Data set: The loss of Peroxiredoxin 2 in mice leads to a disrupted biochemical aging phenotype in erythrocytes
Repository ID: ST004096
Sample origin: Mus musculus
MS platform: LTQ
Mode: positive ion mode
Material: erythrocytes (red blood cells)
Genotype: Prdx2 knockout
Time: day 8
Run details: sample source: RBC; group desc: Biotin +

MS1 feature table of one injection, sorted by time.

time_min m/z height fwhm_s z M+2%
5.25 783.8 2.2e4 3 - -
5.25 785.6 2.2e4 3 - -
5.25 688.0 1.8e4 4 - -
5.25 365.3 6.6e4 2 - -
5.25 806.2 5.7e4 3 - -
5.25 759.6 4.2e4 3 - -
5.25 310.2 2.8e4 22 - -
5.25 904.1 2.4e4 12 - -
5.25 643.1 1.9e4 4 - -
5.25 679.7 1.8e4 7 - -
5.25 591.0 1.7e4 4 - -
5.25 487.4 1.7e4 4 - -
5.25 846.9 1.6e4 2 - -
5.25 680.5 1.6e4 3 - -
5.25 658.7 1.4e4 2 - -
5.25 639.3 1.3e4 3 - -
5.25 145.2 1.1e4 2 - -
5.26 840.2 3.7e4 7 - -
5.26 595.3 2.9e4 3 - -
5.26 556.3 2.5e4 9 - -
5.26 190.2 1.9e4 4 - -
5.27 276.0 5.9e4 2 - -
5.27 255.2 4.6e4 4 - -
5.27 674.4 4.1e4 3 1 -
5.27 646.7 3.4e4 3 - -
5.27 837.3 2.7e4 3 - -
5.27 220.2 2.5e4 6 - -
5.27 843.8 2.2e4 4 - -
5.27 523.4 2.2e4 4 - -
5.27 517.3 2.1e4 4 - -
5.27 685.2 1.8e4 6 - -
5.27 507.9 1.6e4 4 - -
5.27 564.4 1.5e4 3 - -
5.27 866.4 5.1e4 4 - -
5.27 286.2 5.1e4 11 - -
5.27 267.2 4.4e4 6 - -
5.27 172.3 3.7e4 16 - -
5.27 762.5 3.1e4 2 - -
5.27 284.2 2.8e4 23 - -
5.27 737.8 2.6e4 4 - -
